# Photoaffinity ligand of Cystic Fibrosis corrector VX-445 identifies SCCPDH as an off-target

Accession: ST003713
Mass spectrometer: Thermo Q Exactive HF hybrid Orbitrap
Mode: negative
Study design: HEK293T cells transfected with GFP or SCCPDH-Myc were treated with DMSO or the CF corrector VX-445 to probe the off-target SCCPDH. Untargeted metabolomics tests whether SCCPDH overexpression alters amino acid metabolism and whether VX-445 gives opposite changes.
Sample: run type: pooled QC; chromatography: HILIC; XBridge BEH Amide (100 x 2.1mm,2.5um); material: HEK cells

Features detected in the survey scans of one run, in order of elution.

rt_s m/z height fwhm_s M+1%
1 224.909 8.0e4 2 -
2 353.849 7.2e4 2 -
2 147.938 3.2e4 5 -
2 486.767 9.9e4 6 -
2 554.720 5.9e4 3 28
2 484.790 4.5e4 4 -
2 628.721 4.0e4 3 24
2 340.854 3.7e4 4 -
2 586.692 3.6e4 4 24
2 482.789 1.9e5 3 -
2 326.830 1.7e5 3 -
2 180.899 1.5e5 5 -
2 188.933 1.3e5 5 -
2 334.864 1.1e5 3 -
2 189.931 6.4e4 4 20
2 307.856 5.6e4 3 -
2 480.794 3.5e4 3 -
2 358.847 3.1e4 4 -
2 335.862 6.0e4 3 -
2 182.896 4.5e4 4 -
2 145.941 4.0e4 4 -
2 89.024 1.5e5 5 -
2 308.864 4.6e4 4 -
2 338.859 9.3e4 4 -
2 328.827 5.5e4 3 -
2 191.932 5.4e4 3 -
3 106.041 2.1e5 2 6
7 106.041 1.2e5 1 -
8 89.024 1.6e5 8 -
10 106.041 1.4e5 1 -
14 106.041 2.1e5 2 5
16 162.839 1.2e5 28 -
16 160.841 1.3e5 27 -
17 164.836 3.7e4 27 -
18 106.040 1.8e5 1 -
30 106.041 9.8e4 4 -
31 99.926 4.4e4 52 -
34 115.920 7.7e4 49 -
35 117.928 4.5e4 58 -
35 106.041 1.0e5 1 -
35 173.926 5.0e4 46 -
35 144.923 6.5e4 49 -
36 100.933 1.7e5 69 -
37 106.040 1.0e5 1 -
42 106.041 1.5e5 3 -
46 106.041 2.2e5 1 -
47 83.025 3.1e4 1 -
47 89.024 1.5e5 41 -
53 106.041 2.2e5 1 -
57 106.041 1.4e5 1 -
62 106.041 8.2e4 2 -
64 106.041 1.2e5 1 -
67 106.041 1.6e5 1 -
70 148.918 3.2e4 48 -
70 489.278 1.2e5 4 32
71 485.069 1.8e5 4 27
71 589.063 7.4e4 4 38
71 825.111 6.5e4 3 48
71 603.115 4.5e4 4 -
71 557.109 3.7e4 4 -
72 403.066 8.8e4 4 -
72 224.033 5.6e4 2 -
72 487.021 4.2e4 23 -
72 150.008 1.2e5 5 -
72 494.070 9.6e4 5 -
72 473.283 8.4e4 4 -
72 447.092 3.9e4 3 -
72 537.115 3.1e4 1 -
72 495.068 7.0e4 4 31
72 92.022 5.9e4 5 -
72 687.132 5.4e4 3 -
72 807.196 5.1e4 4 -
72 660.119 4.2e4 4 -
72 584.119 3.2e4 2 -
73 596.228 1.1e5 4 30
73 595.103 7.3e4 3 36
73 597.081 5.7e4 5 51
73 656.070 5.7e4 4 54
73 421.227 5.5e4 4 -
73 568.089 5.0e4 4 -
73 583.119 4.1e4 4 -
73 413.006 3.7e4 21 -
73 511.099 3.3e4 4 -
73 761.152 3.2e4 3 -
73 465.305 3.1e4 3 -
73 493.070 2.4e5 4 -
73 167.020 1.1e5 4 -
73 509.101 9.1e4 5 -
73 74.991 8.2e4 5 -
73 445.085 8.0e4 5 36
73 463.096 7.9e4 4 -
73 195.999 7.2e4 2 -
73 567.089 7.0e4 4 -
73 539.094 6.4e4 5 52
73 613.113 6.2e4 4 -
73 614.114 4.8e4 4 -
73 733.138 4.4e4 4 -
73 286.996 3.5e4 9 -
73 321.211 3.5e4 3 -
73 877.218 2.3e5 4 75
73 196.996 1.7e5 3 -
73 505.051 9.8e4 6 48
73 495.049 7.6e4 4 45
73 98.949 6.0e4 4 -
73 571.046 5.8e4 5 -
73 579.070 5.3e4 5 40
73 389.094 4.0e4 4 -
73 688.133 3.8e4 4 -
73 451.060 3.7e4 4 -
73 554.038 3.5e4 5 -
73 389.077 2.4e5 4 35
73 581.050 1.7e5 6 56
73 297.244 1.2e5 3 -
73 170.028 9.1e4 4 -
73 226.006 8.9e4 8 -
73 479.214 8.4e4 6 -
73 659.119 7.0e4 5 -
73 510.102 6.2e4 4 -
73 553.036 5.6e4 6 -
73 358.014 4.8e4 10 -
73 337.206 4.7e4 4 -
73 331.044 4.1e4 4 -
73 641.018 4.1e4 5 -
73 599.060 3.8e4 6 -
73 307.195 3.7e4 2 -
73 381.000 3.7e4 4 -
73 315.254 3.4e4 3 -
73 503.050 3.3e4 4 -
73 581.282 3.2e4 5 -
73 565.014 3.2e4 7 -
74 435.082 1.8e5 4 41
74 269.212 1.1e5 4 -
74 655.070 9.9e4 5 -
74 279.164 7.6e4 4 -
74 283.080 5.0e4 4 -
74 249.150 4.4e4 4 -
74 255.197 4.4e4 4 -
74 443.016 4.2e4 14 -
74 661.119 3.6e4 4 -
74 421.013 3.4e4 18 -
74 734.140 3.3e4 3 -
74 585.099 1.3e5 4 58
74 421.031 1.1e5 5 -
74 553.251 7.0e4 7 -
74 465.075 6.0e4 4 -
74 227.004 5.7e4 8 -
74 283.264 5.7e4 3 -
74 479.017 5.2e4 12 -
74 451.182 4.9e4 7 -
74 464.096 4.2e4 3 -
74 369.087 4.2e4 3 -
74 268.986 3.4e4 2 -
74 208.098 3.1e4 3 -
74 309.174 1.3e5 4 -
74 299.259 1.2e5 5 -
74 286.065 5.2e4 5 -
74 207.139 4.7e4 4 -
74 524.062 4.4e4 6 -
74 255.233 4.2e4 5 -
74 311.223 4.0e4 4 -
74 417.018 3.9e4 24 -
74 627.288 3.4e4 4 -
74 583.026 3.2e4 5 -
75 361.064 1.8e5 4 23
75 951.237 1.1e5 5 95
75 316.058 6.5e4 4 -
75 464.222 5.4e4 6 -
75 155.144 4.8e4 5 -
75 377.022 4.7e4 4 -
75 528.070 4.3e4 4 -
75 501.053 3.8e4 5 -
75 423.027 3.6e4 6 -
75 303.352 3.3e4 4 -
75 511.080 1.9e5 4 37
75 271.228 1.8e5 5 23
75 391.161 8.4e4 5 -
75 523.062 7.2e4 5 -
75 451.040 5.1e4 10 -
75 230.987 4.0e4 10 -
75 565.287 3.7e4 5 -
75 96.960 3.5e4 3 -
75 247.044 3.5e4 4 -
75 293.050 3.4e4 4 -
75 381.231 3.4e4 2 -
75 422.031 3.2e4 4 -
75 357.014 1.5e5 11 -
75 451.023 1.0e5 10 36
75 509.225 9.1e4 6 -
75 353.201 7.7e4 4 -
75 595.298 5.7e4 5 -
75 295.068 5.1e4 4 -
75 282.995 4.3e4 10 -
75 420.196 3.6e4 4 -
75 322.995 3.4e4 14 -
76 435.188 2.2e5 5 19
76 417.211 1.4e5 4 29
76 537.256 1.2e5 5 27
76 391.056 1.0e5 5 -
76 313.239 8.6e4 4 -
76 317.055 4.9e4 4 -
